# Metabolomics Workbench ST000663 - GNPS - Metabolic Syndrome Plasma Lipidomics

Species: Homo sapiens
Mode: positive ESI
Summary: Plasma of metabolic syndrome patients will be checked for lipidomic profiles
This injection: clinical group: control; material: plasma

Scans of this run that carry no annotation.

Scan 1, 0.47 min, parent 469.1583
major (over 20%) at m/z 469.158, 348.860.
moderate (5 to 20%) at m/z 452.160, 408.900, 160.908, 406.958, 364.892, 364.906, 162.898, 138.935.
minor (up to 5%) at m/z 406.890.

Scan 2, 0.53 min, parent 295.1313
major (over 20%) at m/z 277.213, 136.942, 157.053, 235.085, 195.042, 277.086, 191.103, 158.050, 133.069, 277.113, 235.063, 235.102, 93.069.
moderate (5 to 20%) at m/z 231.209, 213.089, 201.043, 67.056.

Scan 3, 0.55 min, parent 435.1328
major (over 20%) at m/z 417.220, 229.001, 418.222, 183.042, 379.108, 119.086, 120.087, 165.032, 117.009, 136.080.
moderate (5 to 20%) at m/z 229.014, 147.021, 135.083, 352.882, 159.024, 417.305, 283.149, 135.018.

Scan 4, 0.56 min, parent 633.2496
major (over 20%) at m/z 453.165, 633.252.
moderate (5 to 20%) at m/z 299.141, 429.170, 439.218.
minor (up to 5%) at m/z 453.200, 437.196.

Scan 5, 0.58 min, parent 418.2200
major (over 20%) at m/z 418.216, 119.085, 120.090.
moderate (5 to 20%) at m/z 135.080, 119.046, 121.092, 91.057, 117.054.
minor (up to 5%) at m/z 383.155.

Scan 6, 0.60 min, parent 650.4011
major (over 20%) at m/z 650.403, 415.209, 219.172, 432.239, 119.087.
moderate (5 to 20%) at m/z 454.167, 236.127, 135.077.
minor (up to 5%) at m/z 236.189, 235.186.

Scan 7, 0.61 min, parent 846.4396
major (over 20%) at m/z 415.211, 432.238.
moderate (5 to 20%) at m/z 846.440, 119.086, 281.139, 135.081.

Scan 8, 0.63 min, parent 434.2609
major (over 20%) at m/z 417.217, 119.085, 120.089.
moderate (5 to 20%) at m/z 135.080, 136.083, 121.092, 283.142.
minor (up to 5%) at m/z 137.086, 107.085, 282.139, 416.215.

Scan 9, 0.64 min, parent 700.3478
major (over 20%) at m/z 286.142, 454.171.
moderate (5 to 20%) at m/z 453.168, 201.053, 415.209.

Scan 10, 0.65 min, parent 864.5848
major (over 20%) at m/z 415.211, 432.239, 416.212, 417.220, 453.167, 454.168, 433.244.
moderate (5 to 20%) at m/z 450.177, 450.242, 119.085, 297.137, 448.228, 450.213, 449.230, 433.200.
minor (up to 5%) at m/z 281.141, 847.302, 298.148.

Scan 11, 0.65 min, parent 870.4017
major (over 20%) at m/z 455.167, 456.169, 454.169, 453.166.

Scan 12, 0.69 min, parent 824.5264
major (over 20%) at m/z 415.209, 432.235, 438.195, 437.191.
moderate (5 to 20%) at m/z 824.524, 119.085, 281.137.
minor (up to 5%) at m/z 453.164.

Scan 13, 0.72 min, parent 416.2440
major (over 20%) at m/z 119.086, 120.089.
moderate (5 to 20%) at m/z 135.080, 136.084.

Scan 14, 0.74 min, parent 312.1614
major (over 20%) at m/z 312.161, 169.063, 227.070, 141.069, 197.059.
moderate (5 to 20%) at m/z 112.077, 199.073, 277.208, 115.056, 131.049, 133.064.
minor (up to 5%) at m/z 69.073, 103.054, 86.101.

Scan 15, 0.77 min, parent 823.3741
major (over 20%) at m/z 437.191, 823.374.
moderate (5 to 20%) at m/z 409.172, 453.164.

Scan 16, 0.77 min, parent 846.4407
major (over 20%) at m/z 415.210, 432.237.
moderate (5 to 20%) at m/z 119.086, 846.438, 281.137.

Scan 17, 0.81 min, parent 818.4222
major (over 20%) at m/z 387.193, 415.209, 818.425, 404.218.
moderate (5 to 20%) at m/z 432.235, 331.130, 119.087.

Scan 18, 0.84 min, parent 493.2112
major (over 20%) at m/z 451.163, 493.210, 331.128, 395.099, 433.151, 387.190.
moderate (5 to 20%) at m/z 377.088, 175.013, 165.031.
minor (up to 5%) at m/z 147.020.

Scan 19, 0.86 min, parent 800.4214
major (over 20%) at m/z 415.210, 369.181, 432.238.
moderate (5 to 20%) at m/z 386.206, 119.087, 313.119, 281.139, 800.427.

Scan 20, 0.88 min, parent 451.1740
major (over 20%) at m/z 331.128, 395.100, 387.191, 377.092, 433.151, 175.015.
moderate (5 to 20%) at m/z 275.069, 165.031, 339.044, 434.182, 321.028, 369.178, 147.023, 181.027, 393.851, 227.044.
minor (up to 5%) at m/z 391.196.

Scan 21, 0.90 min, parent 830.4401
major (over 20%) at m/z 415.209, 399.214, 416.237, 432.235, 830.429.
moderate (5 to 20%) at m/z 119.086, 398.206, 397.201, 414.228, 235.147, 281.135, 279.121.
minor (up to 5%) at m/z 437.193, 175.064, 438.198.

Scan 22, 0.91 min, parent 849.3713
major (over 20%) at m/z 435.162, 437.192, 849.376.
moderate (5 to 20%) at m/z 453.165, 416.215, 417.217.

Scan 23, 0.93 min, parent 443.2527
major (over 20%) at m/z 443.250, 59.063.
moderate (5 to 20%) at m/z 119.086, 147.118, 135.086, 398.193, 172.943, 357.016, 339.004, 130.932, 236.967, 383.005, 256.965, 236.924.
minor (up to 5%) at m/z 296.963, 398.220, 340.936, 339.019.

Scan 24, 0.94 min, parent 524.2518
major (over 20%) at m/z 451.162, 395.101.
moderate (5 to 20%) at m/z 331.130, 387.193, 433.154, 377.088, 524.251.
minor (up to 5%) at m/z 507.229.

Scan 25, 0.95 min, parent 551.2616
major (over 20%) at m/z 551.269, 453.151.
moderate (5 to 20%) at m/z 491.124, 533.257, 282.979.
minor (up to 5%) at m/z 59.061, 491.169, 119.092.

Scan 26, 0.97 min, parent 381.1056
major (over 20%) at m/z 381.110.
moderate (5 to 20%) at m/z 172.944, 260.955, 154.930.
minor (up to 5%) at m/z 214.956, 216.936, 258.999, 240.983, 215.015.

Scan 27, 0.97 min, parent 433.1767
major (over 20%) at m/z 416.213, 119.085, 415.213, 282.142, 135.079, 281.136.
moderate (5 to 20%) at m/z 120.088, 133.064, 136.084, 278.966.
minor (up to 5%) at m/z 147.064, 134.069, 129.057.

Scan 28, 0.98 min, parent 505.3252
major (over 20%) at m/z 505.324, 449.164, 393.075, 488.268.
moderate (5 to 20%) at m/z 449.149, 337.033, 135.081, 133.067.
minor (up to 5%) at m/z 423.161.

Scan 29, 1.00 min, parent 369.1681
major (over 20%) at m/z 278.089, 194.068, 173.099, 133.065, 352.171, 145.100, 260.077, 277.081, 250.101, 193.059.
moderate (5 to 20%) at m/z 219.106, 369.166, 159.119, 259.087, 232.080, 222.098, 193.083, 166.070.

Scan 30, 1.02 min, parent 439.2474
major (over 20%) at m/z 119.086, 214.953, 133.067, 439.243, 261.109.
moderate (5 to 20%) at m/z 261.119, 256.965, 88.115, 111.045, 318.988, 172.944, 305.166, 263.121.
minor (up to 5%) at m/z 403.316, 135.079.

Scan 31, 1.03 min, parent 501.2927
major (over 20%) at m/z 501.289, 360.255.
moderate (5 to 20%) at m/z 59.065, 313.055, 445.150, 441.126.
minor (up to 5%) at m/z 119.082, 483.271, 440.973, 441.095, 415.228, 419.183, 216.951, 200.097, 337.201, 145.104, 499.684, 441.181.

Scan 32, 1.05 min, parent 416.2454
major (over 20%) at m/z 119.086, 399.211, 120.089, 265.132.
moderate (5 to 20%) at m/z 235.148, 264.133, 416.239, 279.122, 175.063, 399.250, 135.079, 263.120.
minor (up to 5%) at m/z 133.062.

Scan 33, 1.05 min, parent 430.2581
major (over 20%) at m/z 413.194, 133.064, 279.123, 395.186.
moderate (5 to 20%) at m/z 88.114, 251.129, 430.263.

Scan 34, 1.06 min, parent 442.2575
major (over 20%) at m/z 263.126, 397.201, 442.254.
moderate (5 to 20%) at m/z 119.084, 235.949, 150.026.

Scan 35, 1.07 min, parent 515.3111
major (over 20%) at m/z 515.311.
moderate (5 to 20%) at m/z 59.063.
minor (up to 5%) at m/z 473.178, 498.246, 119.085, 497.282, 498.270, 100.114, 88.113, 455.183, 197.123, 119.034, 415.208, 289.145, 118.090.

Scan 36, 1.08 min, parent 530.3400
major (over 20%) at m/z 530.335, 513.155, 474.149.
moderate (5 to 20%) at m/z 410.188, 88.113, 494.396, 184.070.
minor (up to 5%) at m/z 409.174, 356.234.

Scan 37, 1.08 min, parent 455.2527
major (over 20%) at m/z 455.258, 59.063.
moderate (5 to 20%) at m/z 274.960.

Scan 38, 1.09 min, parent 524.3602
major (over 20%) at m/z 451.164, 524.360, 395.101.
moderate (5 to 20%) at m/z 331.132, 507.229, 377.100, 387.195, 465.251, 377.083, 433.146.
minor (up to 5%) at m/z 489.357, 515.856, 465.263, 452.787, 471.362.

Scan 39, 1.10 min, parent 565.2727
major (over 20%) at m/z 505.148, 505.124, 505.244, 423.134, 505.322.
moderate (5 to 20%) at m/z 59.064, 338.965, 548.258, 59.068, 462.005, 443.986, 265.142.

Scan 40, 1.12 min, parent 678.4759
major (over 20%) at m/z 678.473, 572.270.
moderate (5 to 20%) at m/z 618.306, 233.118, 383.202, 133.084, 618.279, 556.269, 237.164, 661.458, 400.211, 469.352, 177.113, 273.216, 661.349, 580.279.
minor (up to 5%) at m/z 661.430, 498.217.

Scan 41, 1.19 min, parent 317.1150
major (over 20%) at m/z 317.112, 256.966.
moderate (5 to 20%) at m/z 274.973, 196.919, 282.256, 136.926, 274.992.
minor (up to 5%) at m/z 98.972, 196.951, 196.961, 292.985, 98.981.

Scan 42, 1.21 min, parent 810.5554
major (over 20%) at m/z 810.555, 397.200.
moderate (5 to 20%) at m/z 793.525, 263.126.
minor (up to 5%) at m/z 414.226.

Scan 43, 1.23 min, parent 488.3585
major (over 20%) at m/z 488.357, 471.331, 415.207, 133.065, 119.084, 471.258, 359.199.
moderate (5 to 20%) at m/z 277.219, 249.112, 231.098, 319.158, 135.080, 133.087, 337.162, 89.059, 291.158, 417.366, 233.184.

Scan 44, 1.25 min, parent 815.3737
major (over 20%) at m/z 419.182, 815.378.
moderate (5 to 20%) at m/z 755.249, 566.312, 545.338.
minor (up to 5%) at m/z 483.240.

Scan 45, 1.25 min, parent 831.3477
major (over 20%) at m/z 435.154.
minor (up to 5%) at m/z 434.874.

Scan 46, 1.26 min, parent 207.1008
major (over 20%) at m/z 207.104, 133.065, 105.071.
moderate (5 to 20%) at m/z 107.087, 79.056, 151.077, 91.056.
minor (up to 5%) at m/z 77.040, 57.038.

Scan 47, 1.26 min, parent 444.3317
major (over 20%) at m/z 427.301, 444.338, 315.183, 427.212.
moderate (5 to 20%) at m/z 121.065, 89.058, 277.220, 133.086, 177.114, 165.085, 395.195, 209.117, 284.023.
minor (up to 5%) at m/z 233.200.

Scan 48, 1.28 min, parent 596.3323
major (over 20%) at m/z 596.332, 184.073.
minor (up to 5%) at m/z 579.284, 531.253.

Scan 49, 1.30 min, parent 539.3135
major (over 20%) at m/z 539.310.
moderate (5 to 20%) at m/z 502.328, 104.108, 509.775, 455.181, 319.196, 473.195, 520.338, 184.079.
minor (up to 5%) at m/z 337.271, 337.208, 503.416, 240.101, 502.292, 439.188, 163.012, 86.099, 395.191.

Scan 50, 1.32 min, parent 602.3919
major (over 20%) at m/z 544.338.
moderate (5 to 20%) at m/z 184.071, 526.328, 104.108, 479.184.
minor (up to 5%) at m/z 486.284.

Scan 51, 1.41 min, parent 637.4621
major (over 20%) at m/z 637.460, 620.431.
moderate (5 to 20%) at m/z 520.339.
minor (up to 5%) at m/z 577.372, 292.237, 133.085, 559.362, 619.428, 291.230, 184.073, 293.242, 248.211, 177.110, 247.201, 517.344, 493.291, 135.091, 336.255.

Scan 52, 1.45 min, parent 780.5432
major (over 20%) at m/z 780.542.
moderate (5 to 20%) at m/z 502.349, 763.510.
minor (up to 5%) at m/z 305.245, 133.085, 443.268, 177.110, 349.269, 496.339, 497.342, 720.310, 719.485, 623.355, 323.191, 718.317, 287.237.

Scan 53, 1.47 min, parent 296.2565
major (over 20%) at m/z 149.023, 296.259, 279.160.
moderate (5 to 20%) at m/z 205.096, 166.006, 184.017.
minor (up to 5%) at m/z 57.073, 121.026.

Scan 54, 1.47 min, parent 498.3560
major (over 20%) at m/z 184.073, 185.076, 186.077.
moderate (5 to 20%) at m/z 480.337.

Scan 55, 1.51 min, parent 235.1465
major (over 20%) at m/z 220.124, 205.100.
moderate (5 to 20%) at m/z 219.116, 179.108, 189.070, 98.975.
minor (up to 5%) at m/z 57.073, 190.079.

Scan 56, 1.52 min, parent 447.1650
major (over 20%) at m/z 447.166, 267.161, 327.185, 267.177, 285.171, 259.018.

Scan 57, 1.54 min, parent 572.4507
major (over 20%) at m/z 572.453, 184.074, 554.349, 88.114.
moderate (5 to 20%) at m/z 186.080, 104.108, 554.375, 433.227, 105.110, 542.274, 124.997.

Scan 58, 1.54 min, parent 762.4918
major (over 20%) at m/z 762.496, 435.249.
moderate (5 to 20%) at m/z 436.254, 518.323, 726.435, 534.288, 726.403, 104.116, 184.069.
minor (up to 5%) at m/z 534.303, 227.134, 478.247, 435.277.

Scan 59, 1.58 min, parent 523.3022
major (over 20%) at m/z 523.302, 184.073.
moderate (5 to 20%) at m/z 185.076.
minor (up to 5%) at m/z 124.999, 478.326, 479.335, 86.097, 505.336.

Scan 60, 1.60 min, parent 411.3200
major (over 20%) at m/z 411.320, 59.063, 394.220, 293.173, 277.144, 150.025, 149.024, 311.196, 119.088, 353.190.
moderate (5 to 20%) at m/z 221.122, 293.188, 221.116, 149.094, 207.099, 107.082, 133.097.
minor (up to 5%) at m/z 262.151.

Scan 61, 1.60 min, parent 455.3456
major (over 20%) at m/z 455.352, 314.277, 59.063.
moderate (5 to 20%) at m/z 353.210, 314.262.
minor (up to 5%) at m/z 437.274, 149.026, 313.267, 313.282.

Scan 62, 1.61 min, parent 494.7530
major (over 20%) at m/z 477.214, 435.170, 229.001, 183.041.
moderate (5 to 20%) at m/z 184.076, 165.034, 147.019, 379.098, 477.278, 458.370, 441.335, 117.008.
minor (up to 5%) at m/z 417.161.

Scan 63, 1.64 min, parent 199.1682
major (over 20%) at m/z 111.118, 98.978, 157.976, 69.071.
moderate (5 to 20%) at m/z 55.062, 141.075, 57.935, 57.949, 134.960.
minor (up to 5%) at m/z 98.958.

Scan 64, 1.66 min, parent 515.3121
major (over 20%) at m/z 515.311.
moderate (5 to 20%) at m/z 478.330, 104.108, 431.188, 485.776.
minor (up to 5%) at m/z 478.258, 162.946, 313.272, 475.211, 240.100, 86.098, 449.194, 184.072, 163.017, 375.173, 316.955, 419.202, 136.929.

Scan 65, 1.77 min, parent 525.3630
major (over 20%) at m/z 525.363.
moderate (5 to 20%) at m/z 184.072, 186.078, 185.077, 507.349.
minor (up to 5%) at m/z 104.107, 187.079, 522.341, 105.111, 124.999, 523.659, 506.349, 451.172, 106.113, 86.100.

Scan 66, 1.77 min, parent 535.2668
major (over 20%) at m/z 535.269, 59.062.
moderate (5 to 20%) at m/z 432.965, 435.174.
minor (up to 5%) at m/z 414.948, 256.959, 505.354.

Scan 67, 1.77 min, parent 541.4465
major (over 20%) at m/z 504.343, 104.108, 511.794, 457.203, 339.290, 500.196, 504.272, 475.212, 445.271.
moderate (5 to 20%) at m/z 321.211, 501.222, 240.097, 184.073, 523.435, 372.192, 363.181, 281.243, 539.635.

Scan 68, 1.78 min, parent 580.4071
major (over 20%) at m/z 522.354.
moderate (5 to 20%) at m/z 184.073, 580.407, 504.346, 539.137.

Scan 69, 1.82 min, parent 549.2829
major (over 20%) at m/z 549.284, 59.062.
moderate (5 to 20%) at m/z 184.072, 504.340, 519.245, 504.359, 435.164.
minor (up to 5%) at m/z 323.273, 59.074, 336.182, 119.084, 445.283, 104.112, 279.135, 505.338, 490.237, 133.060, 185.079.

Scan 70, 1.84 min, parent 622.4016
major (over 20%) at m/z 622.402, 184.073, 560.301.
moderate (5 to 20%) at m/z 504.275.
minor (up to 5%) at m/z 445.213, 501.226, 104.111, 439.292, 337.198, 563.271, 544.327, 518.162, 506.273, 402.182, 399.092, 338.226.

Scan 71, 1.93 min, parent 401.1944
major (over 20%) at m/z 401.190, 289.067.

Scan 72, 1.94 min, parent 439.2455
major (over 20%) at m/z 319.193, 439.246, 337.205.
moderate (5 to 20%) at m/z 379.217, 263.127, 135.080, 207.102.
minor (up to 5%) at m/z 305.172.

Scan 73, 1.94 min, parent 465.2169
major (over 20%) at m/z 235.149, 331.142, 237.163, 220.126.
moderate (5 to 20%) at m/z 259.009, 119.087, 223.149, 197.073, 465.222, 281.109, 213.052, 225.067, 131.085, 313.132.
minor (up to 5%) at m/z 299.115.

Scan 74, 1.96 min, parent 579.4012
major (over 20%) at m/z 579.397, 88.113.
moderate (5 to 20%) at m/z 355.215, 59.062, 436.165, 435.166, 89.116, 435.182, 229.004, 510.346, 561.384.
minor (up to 5%) at m/z 530.323, 465.180, 562.242, 544.256, 519.314, 183.039, 319.190.
